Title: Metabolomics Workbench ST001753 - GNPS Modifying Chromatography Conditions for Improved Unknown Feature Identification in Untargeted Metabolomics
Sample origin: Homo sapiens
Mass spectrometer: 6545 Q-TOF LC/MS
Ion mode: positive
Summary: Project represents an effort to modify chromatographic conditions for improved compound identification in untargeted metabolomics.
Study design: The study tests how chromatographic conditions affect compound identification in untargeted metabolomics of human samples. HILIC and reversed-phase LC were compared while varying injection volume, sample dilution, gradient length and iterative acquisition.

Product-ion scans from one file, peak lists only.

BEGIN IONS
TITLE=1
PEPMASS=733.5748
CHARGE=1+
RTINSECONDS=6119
46.066 94
74.099 28
107.969 64
185.075 103
226.948 123
238.240 37
302.211 37
313.908 7
343.090 21
369.347 19
382.758 81
383.373 47
496.823 6
577.330 17
660.875 41
665.266 57
688.511 17
733.573 999
END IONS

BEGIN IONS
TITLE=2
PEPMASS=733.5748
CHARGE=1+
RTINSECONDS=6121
46.066 13
184.191 10
226.951 69
312.291 42
461.362 58
477.331 8
514.189 41
687.592 11
699.400 26
717.073 12
729.786 13
733.571 999
END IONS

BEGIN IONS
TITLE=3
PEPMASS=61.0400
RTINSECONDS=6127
44.013 999
44.049 231
45.053 218
46.061 163
47.597 52
END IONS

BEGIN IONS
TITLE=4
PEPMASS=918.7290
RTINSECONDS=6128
46.066 98
74.096 29
164.153 17
243.208 41
244.212 26
261.220 37
262.155 15
262.225 36
297.257 15
320.224 22
599.493 49
600.507 69
601.512 130
602.508 15
604.533 37
605.543 42
619.232 15
643.508 16
865.754 38
883.764 274
884.763 31
918.722 999
END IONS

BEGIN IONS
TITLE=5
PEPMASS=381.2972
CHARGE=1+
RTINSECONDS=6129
90.973 96
91.053 157
95.087 331
95.118 17
111.056 174
115.112 147
126.136 206
145.066 198
147.076 445
148.085 200
165.159 284
171.114 256
193.121 213
201.812 82
307.247 97
321.028 102
348.969 197
349.132 344
381.295 999
END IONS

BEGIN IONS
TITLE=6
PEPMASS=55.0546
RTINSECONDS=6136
53.937 499
54.938 999
END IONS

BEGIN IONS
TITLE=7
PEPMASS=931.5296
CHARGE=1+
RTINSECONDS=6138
46.066 142
55.053 38
86.097 31
88.110 28
158.961 36
163.145 36
169.121 42
177.163 48
243.212 26
261.214 54
262.218 57
286.993 129
339.286 36
600.505 89
603.530 99
604.527 51
606.543 27
658.484 26
726.716 35
882.761 89
886.459 31
931.525 999
END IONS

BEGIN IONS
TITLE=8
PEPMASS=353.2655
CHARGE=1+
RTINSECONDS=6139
64.974 137
71.083 498
72.081 999
73.081 434
80.947 644
80.980 22
80.993 17
128.068 98
185.009 312
251.162 77
307.209 28
308.261 263
310.148 133
310.332 133
318.798 54
353.264 61
END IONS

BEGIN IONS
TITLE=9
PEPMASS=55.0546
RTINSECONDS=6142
53.041 999
END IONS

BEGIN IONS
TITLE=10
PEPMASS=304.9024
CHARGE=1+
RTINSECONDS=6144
64.976 84
69.069 87
84.976 72
90.977 207
91.056 117
96.935 51
109.099 78
112.968 73
128.965 102
152.871 87
154.883 55
155.855 62
158.972 65
164.872 82
168.868 999
182.879 88
184.899 61
194.882 61
198.877 164
214.870 88
229.897 56
256.254 64
END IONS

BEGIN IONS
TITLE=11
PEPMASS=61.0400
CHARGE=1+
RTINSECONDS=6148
44.014 999
45.057 171
END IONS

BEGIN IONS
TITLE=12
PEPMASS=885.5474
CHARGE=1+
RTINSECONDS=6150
147.115 73
203.043 31
277.213 41
283.017 190
308.027 32
437.297 38
562.314 17
575.501 250
576.582 25
577.518 38
589.480 100
601.260 25
603.521 23
613.478 144
629.468 19
657.374 25
728.330 19
749.904 23
777.268 43
869.716 120
872.734 23
885.543 999
END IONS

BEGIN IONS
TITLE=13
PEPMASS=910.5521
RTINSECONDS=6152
155.082 35
161.133 48
185.038 20
282.946 51
283.015 296
284.017 29
286.993 25
396.308 23
575.495 19
599.510 56
611.461 44
613.475 50
629.551 44
637.478 50
640.503 28
649.526 42
650.519 68
651.532 21
809.980 21
832.685 18
887.610 37
910.547 999
END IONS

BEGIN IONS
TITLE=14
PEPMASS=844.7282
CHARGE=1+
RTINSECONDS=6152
73.076 109
74.097 999
100.112 974
184.074 120
191.998 127
220.178 65
296.983 50
414.386 439
489.347 147
493.416 47
516.865 48
535.470 53
559.504 53
566.416 76
573.767 50
588.454 75
641.778 58
735.157 128
742.902 46
795.651 49
810.501 59
844.724 705
END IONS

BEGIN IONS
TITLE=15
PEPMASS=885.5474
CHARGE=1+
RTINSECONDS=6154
69.070 165
81.069 94
116.081 62
206.059 70
221.154 71
226.957 49
277.213 205
283.018 561
284.015 46
503.201 43
575.502 210
589.477 247
603.530 62
604.531 66
613.479 392
613.701 68
615.504 54
625.515 151
750.694 40
817.583 51
869.716 182
885.545 999
END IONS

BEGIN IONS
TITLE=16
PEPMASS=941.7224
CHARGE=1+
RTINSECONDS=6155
46.066 195
74.097 98
85.062 20
132.086 20
173.130 20
199.150 19
201.162 19
294.230 22
317.203 20
331.225 21
341.297 35
359.168 48
575.504 30
576.506 21
604.534 67
622.485 20
624.506 28
650.518 89
651.512 22
781.535 22
906.763 166
941.721 999
END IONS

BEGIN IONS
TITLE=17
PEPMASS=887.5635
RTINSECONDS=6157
69.069 51
71.087 63
93.069 49
113.062 51
277.214 228
278.220 51
283.016 837
284.017 42
341.304 137
343.259 51
575.503 87
576.504 137
589.480 60
590.481 254
605.548 51
613.482 322
614.485 643
616.493 41
627.530 576
628.541 51
870.723 220
887.555 999
END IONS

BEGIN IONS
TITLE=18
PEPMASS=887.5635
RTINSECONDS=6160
46.064 45
72.080 40
121.103 61
203.173 51
259.202 42
277.217 49
278.215 41
283.018 349
284.020 91
294.938 49
341.303 111
575.501 81
576.512 89
590.483 85
605.550 60
613.481 208
614.484 348
616.493 44
627.532 400
628.538 47
870.727 143
887.561 999
END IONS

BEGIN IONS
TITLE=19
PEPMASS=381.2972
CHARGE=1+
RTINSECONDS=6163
64.978 282
87.985 121
107.082 161
121.106 247
123.077 103
158.961 432
171.073 226
172.853 268
173.097 110
174.998 78
193.188 252
214.895 83
227.141 435
237.162 260
264.226 96
284.885 189
292.106 489
307.090 268
308.248 624
338.185 436
349.194 174
381.301 999
END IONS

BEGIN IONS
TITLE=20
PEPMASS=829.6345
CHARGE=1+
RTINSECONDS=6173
46.066 22
221.149 75
285.131 71
337.267 33
368.824 10
494.254 15
527.802 21
531.291 24
547.379 30
556.832 9
593.789 31
597.486 26
601.518 34
693.777 49
694.479 17
703.474 31
732.392 10
744.608 36
761.815 18
762.008 18
770.482 67
829.629 999
END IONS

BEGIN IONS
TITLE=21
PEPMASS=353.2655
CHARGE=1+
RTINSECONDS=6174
72.079 991
90.976 999
95.083 76
100.110 543
121.064 138
156.983 807
157.037 34
197.132 395
244.129 219
256.859 117
279.308 416
288.894 410
288.936 26
291.188 519
291.234 41
308.272 67
309.148 223
321.209 308
END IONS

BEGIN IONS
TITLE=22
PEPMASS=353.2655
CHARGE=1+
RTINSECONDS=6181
46.067 999
60.056 296
64.978 360
73.039 796
88.979 287
89.059 403
90.977 649
91.095 92
117.094 146
129.033 360
176.995 174
217.118 94
223.862 173
242.799 138
284.972 172
307.247 93
309.267 58
313.061 58
321.152 41
322.687 123
323.087 68
353.266 640
END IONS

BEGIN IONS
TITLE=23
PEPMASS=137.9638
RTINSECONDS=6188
49.945 318
65.940 401
95.061 999
95.095 37
121.101 406
END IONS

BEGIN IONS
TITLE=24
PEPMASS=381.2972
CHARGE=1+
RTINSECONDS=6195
46.066 124
64.977 100
72.082 210
80.946 67
90.977 213
133.030 229
146.907 245
158.964 59
159.114 454
173.098 67
176.917 233
188.022 33
205.927 72
233.223 118
244.785 82
269.176 206
317.009 143
381.296 999
END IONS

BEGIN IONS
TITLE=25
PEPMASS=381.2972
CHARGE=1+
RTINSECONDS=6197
93.068 99
96.936 17
97.103 128
111.119 230
112.100 174
125.122 69
131.068 107
158.965 117
228.139 20
233.225 19
237.105 101
246.799 42
305.118 35
315.307 19
317.202 198
349.157 23
349.190 70
349.230 248
363.209 17
363.292 26
381.296 999
END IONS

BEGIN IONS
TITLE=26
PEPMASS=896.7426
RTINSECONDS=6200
41.039 48
60.080 47
100.111 48
125.094 55
145.100 100
161.134 111
179.142 131
263.122 70
277.216 348
278.217 197
354.267 96
485.253 50
601.516 376
602.520 643
603.532 71
613.484 110
614.485 520
615.493 368
616.497 509
805.025 60
829.545 71
896.748 999
END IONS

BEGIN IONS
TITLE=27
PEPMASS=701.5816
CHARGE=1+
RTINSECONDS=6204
145.101 64
184.072 50
293.895 30
302.225 20
315.183 27
319.218 120
333.204 85
333.233 45
351.889 41
448.751 19
474.214 31
588.946 9
616.145 7
623.721 26
638.317 23
668.432 39
683.540 9
684.550 25
701.580 999
END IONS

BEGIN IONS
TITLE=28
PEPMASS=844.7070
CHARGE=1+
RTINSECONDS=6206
57.069 45
74.098 160
86.059 108
149.095 138
226.950 75
286.153 81
300.861 79
345.278 133
414.381 999
415.387 39
415.494 36
429.325 102
430.825 73
499.100 82
541.414 35
542.427 56
564.383 30
578.398 44
588.462 88
736.820 33
812.534 33
829.703 48
END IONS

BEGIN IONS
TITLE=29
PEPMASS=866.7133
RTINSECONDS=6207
46.066 170
122.102 27
147.114 14
226.954 9
252.196 30
292.958 28
301.211 20
313.275 32
436.183 21
528.897 11
561.487 17
591.477 18
600.419 14
605.540 58
606.557 52
607.550 31
612.457 12
662.828 16
725.976 19
786.743 35
789.658 42
866.709 999
END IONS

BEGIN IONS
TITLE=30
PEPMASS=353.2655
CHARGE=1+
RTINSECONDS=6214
57.071 186
73.038 349
80.949 104
85.100 399
90.976 999
91.013 76
91.088 162
146.045 308
215.100 554
230.895 547
239.087 488
289.172 81
293.083 297
307.259 37
308.261 49
308.968 559
325.062 699
353.263 627
END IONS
